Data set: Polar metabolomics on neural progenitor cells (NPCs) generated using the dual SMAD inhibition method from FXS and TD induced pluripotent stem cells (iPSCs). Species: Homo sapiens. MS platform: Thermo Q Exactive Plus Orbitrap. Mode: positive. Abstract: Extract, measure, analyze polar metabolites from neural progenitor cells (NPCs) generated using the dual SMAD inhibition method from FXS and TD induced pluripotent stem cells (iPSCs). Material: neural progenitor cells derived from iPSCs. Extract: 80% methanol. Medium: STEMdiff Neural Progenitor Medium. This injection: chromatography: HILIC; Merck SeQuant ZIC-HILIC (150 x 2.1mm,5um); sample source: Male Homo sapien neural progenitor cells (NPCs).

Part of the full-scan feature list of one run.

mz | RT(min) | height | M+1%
219.134 | 4.25 | 8.9e4 | -
380.221 | 4.25 | 8.8e4 | -
680.480 | 4.25 | 7.7e4 | -
164.038 | 4.25 | 7.3e4 | -
683.306 | 4.27 | 3.9e5 | 53
131.162 | 4.27 | 2.6e5 | -
217.105 | 4.27 | 2.4e5 | -
676.294 | 4.27 | 2.3e5 | 37
258.108 | 4.27 | 1.7e5 | -
243.185 | 4.27 | 1.0e5 | -
167.118 | 4.27 | 1.0e5 | -
142.033 | 4.27 | 1.0e5 | -
112.095 | 4.27 | 9.7e4 | -
232.075 | 4.27 | 9.4e4 | -
213.139 | 4.27 | 9.3e4 | -
271.319 | 4.27 | 8.8e4 | -
150.066 | 4.27 | 8.4e4 | -
383.217 | 4.27 | 8.4e4 | -
146.154 | 4.27 | 7.8e4 | -
365.207 | 4.27 | 7.7e4 | -
280.162 | 4.27 | 7.1e4 | -
326.378 | 4.27 | 6.9e4 | -
147.080 | 4.27 | 6.6e4 | -
664.457 | 4.27 | 6.1e4 | -
159.149 | 4.30 | 3.1e5 | -
269.099 | 4.30 | 2.5e5 | -
83.086 | 4.30 | 1.4e5 | -
222.093 | 4.30 | 1.4e5 | -
313.176 | 4.30 | 8.9e4 | -
482.183 | 4.30 | 8.6e4 | -
141.041 | 4.30 | 8.1e4 | -
343.189 | 4.30 | 8.0e4 | -
172.146 | 4.30 | 7.8e4 | -
192.102 | 4.30 | 6.2e4 | -
441.226 | 4.32 | 3.0e5 | -
120.102 | 4.32 | 1.6e5 | -
479.217 | 4.32 | 1.1e5 | -
200.237 | 4.32 | 1.1e5 | -
72.045 | 4.32 | 9.8e4 | -
96.081 | 4.32 | 9.8e4 | -
223.735 | 4.32 | 9.6e4 | -
238.107 | 4.32 | 8.4e4 | -
112.051 | 4.34 | 4.9e5 | -
220.100 | 4.34 | 2.4e5 | -
156.102 | 4.34 | 1.5e5 | -
178.108 | 4.34 | 9.3e4 | -
533.443 | 4.34 | 8.7e4 | -
212.164 | 4.34 | 8.6e4 | -
236.149 | 4.34 | 5.2e4 | -
251.069 | 4.37 | 2.9e5 | -
160.043 | 4.37 | 2.6e5 | -
220.083 | 4.37 | 2.3e5 | -
116.034 | 4.37 | 1.2e5 | -
311.219 | 4.37 | 1.2e5 | -
485.235 | 4.37 | 1.1e5 | -
567.182 | 4.37 | 8.8e4 | -
220.076 | 4.37 | 7.9e4 | -
101.060 | 4.37 | 7.7e4 | -
286.128 | 4.37 | 6.9e4 | -
327.078 | 4.37 | 6.5e4 | -
220.139 | 4.39 | 2.3e5 | -
357.170 | 4.39 | 1.8e5 | -
247.117 | 4.39 | 1.5e5 | -
220.087 | 4.39 | 1.4e5 | -
242.112 | 4.39 | 1.3e5 | -
220.155 | 4.39 | 1.3e5 | -
228.103 | 4.39 | 9.6e4 | -
170.093 | 4.39 | 7.3e4 | -
72.081 | 4.41 | 6.1e5 | -
126.066 | 4.41 | 5.1e5 | -
176.038 | 4.41 | 4.2e5 | -
220.103 | 4.41 | 3.7e5 | -
134.118 | 4.41 | 3.5e5 | -
143.154 | 4.41 | 2.8e5 | -
220.097 | 4.41 | 2.0e5 | -
98.023 | 4.41 | 1.9e5 | -
174.112 | 4.41 | 1.5e5 | -
220.014 | 4.41 | 1.2e5 | -
485.190 | 4.41 | 1.0e5 | -
148.097 | 4.41 | 8.7e4 | -
398.232 | 4.44 | 2.5e5 | -
372.319 | 4.44 | 2.2e5 | -
145.134 | 4.44 | 1.4e5 | -
178.036 | 4.44 | 8.4e4 | -
182.056 | 4.44 | 8.0e4 | -
137.059 | 4.44 | 7.9e4 | -
101.035 | 4.44 | 7.8e4 | -
269.211 | 4.44 | 7.1e4 | -
123.081 | 4.44 | 6.1e4 | -
130.123 | 4.44 | 6.0e4 | -
199.170 | 4.44 | 4.9e4 | -
221.115 | 4.46 | 4.9e5 | -
245.118 | 4.46 | 3.1e5 | -
447.214 | 4.46 | 1.7e5 | -
267.077 | 4.46 | 1.6e5 | -
259.077 | 4.46 | 1.1e5 | -
488.186 | 4.46 | 1.0e5 | -
226.180 | 4.46 | 9.0e4 | -
305.124 | 4.46 | 6.7e4 | -
346.073 | 4.48 | 2.7e5 | -
323.095 | 4.48 | 2.0e5 | -
461.210 | 4.48 | 1.5e5 | -
221.713 | 4.48 | 1.3e5 | -
218.539 | 4.48 | 1.2e5 | -
328.139 | 4.48 | 1.1e5 | -
265.176 | 4.48 | 8.3e4 | -
469.196 | 4.48 | 7.0e4 | -
243.097 | 4.48 | 6.3e4 | -
113.060 | 4.48 | 6.1e4 | -
490.425 | 4.48 | 5.2e4 | -
105.034 | 4.48 | 4.7e4 | -
264.082 | 4.51 | 3.6e5 | -
178.053 | 4.51 | 3.0e5 | -
369.149 | 4.51 | 2.6e5 | -
98.023 | 4.51 | 1.6e5 | -
227.085 | 4.51 | 1.3e5 | -
220.142 | 4.51 | 1.2e5 | -
242.113 | 4.51 | 1.2e5 | -
164.082 | 4.51 | 1.0e5 | -
253.093 | 4.51 | 1.0e5 | -
368.153 | 4.51 | 9.8e4 | -
383.217 | 4.51 | 8.4e4 | -
105.045 | 4.51 | 7.9e4 | -
193.108 | 4.51 | 6.9e4 | -
106.087 | 4.51 | 6.3e4 | -
283.114 | 4.51 | 5.9e4 | -
116.062 | 4.51 | 5.6e4 | -
188.107 | 4.51 | 5.4e4 | -
150.027 | 4.51 | 5.3e4 | -
100.040 | 4.53 | 1.7e5 | -
146.118 | 4.53 | 1.3e5 | -
72.045 | 4.53 | 1.1e5 | -
160.097 | 4.53 | 1.1e5 | -
220.145 | 4.53 | 7.1e4 | -
531.408 | 4.53 | 6.7e4 | -
280.056 | 4.53 | 5.5e4 | -
300.201 | 4.53 | 5.1e4 | -
268.096 | 4.53 | 4.4e4 | -
275.075 | 4.56 | 5.5e5 | 13
291.049 | 4.56 | 2.0e5 | -
335.175 | 4.56 | 1.5e5 | -
315.272 | 4.56 | 1.3e5 | -
362.211 | 4.56 | 1.0e5 | -
152.057 | 4.56 | 1.0e5 | -
165.077 | 4.56 | 7.3e4 | -
198.124 | 4.56 | 7.1e4 | -
112.076 | 4.56 | 6.7e4 | -
186.076 | 4.56 | 6.7e4 | -
138.043 | 4.56 | 6.6e4 | -
99.067 | 4.56 | 5.2e4 | -
166.072 | 4.58 | 6.3e5 | -
138.055 | 4.58 | 1.1e5 | -
259.190 | 4.58 | 8.8e4 | -
185.129 | 4.58 | 8.6e4 | -
153.102 | 4.58 | 8.3e4 | -
153.066 | 4.58 | 8.0e4 | -
118.069 | 4.58 | 7.7e4 | -
155.107 | 4.58 | 6.8e4 | -
129.055 | 4.58 | 6.7e4 | -
399.236 | 4.58 | 6.6e4 | -
150.066 | 4.58 | 6.6e4 | -
416.373 | 4.58 | 6.4e4 | -
204.123 | 4.60 | 8.3e4 | -
239.128 | 4.60 | 6.7e4 | -
210.196 | 4.60 | 6.2e4 | -
138.049 | 4.63 | 1.8e5 | -
326.146 | 4.63 | 7.3e4 | -
136.076 | 4.63 | 6.6e4 | -
136.048 | 4.63 | 6.5e4 | -
115.063 | 4.63 | 6.2e4 | -
159.028 | 4.63 | 5.0e4 | -
117.074 | 4.63 | 4.6e4 | -
237.090 | 4.65 | 1.8e5 | -
237.164 | 4.65 | 1.1e5 | -
279.101 | 4.65 | 1.0e5 | -
154.990 | 4.65 | 8.5e4 | -
133.069 | 4.65 | 8.2e4 | -
131.082 | 4.65 | 6.4e4 | -
211.181 | 4.65 | 4.5e4 | -
200.092 | 4.67 | 1.4e5 | -
111.044 | 4.67 | 5.4e4 | -
120.056 | 4.67 | 5.3e4 | -
276.126 | 4.70 | 2.0e5 | -
176.029 | 4.70 | 1.7e5 | -
180.138 | 4.70 | 1.3e5 | -
258.170 | 4.70 | 9.0e4 | -
560.470 | 4.70 | 7.6e4 | -
168.077 | 4.70 | 6.5e4 | -
115.050 | 4.70 | 5.4e4 | -
629.378 | 4.70 | 5.3e4 | -
345.087 | 4.72 | 5.6e4 | -
122.081 | 4.75 | 3.4e5 | -
298.114 | 4.75 | 2.6e5 | -
215.139 | 4.75 | 2.3e5 | -
128.071 | 4.75 | 2.3e5 | -
163.133 | 4.75 | 1.7e5 | -
182.081 | 4.75 | 1.0e5 | -
215.103 | 4.75 | 6.6e4 | -
278.202 | 4.75 | 5.5e4 | -
218.103 | 4.75 | 5.0e4 | -
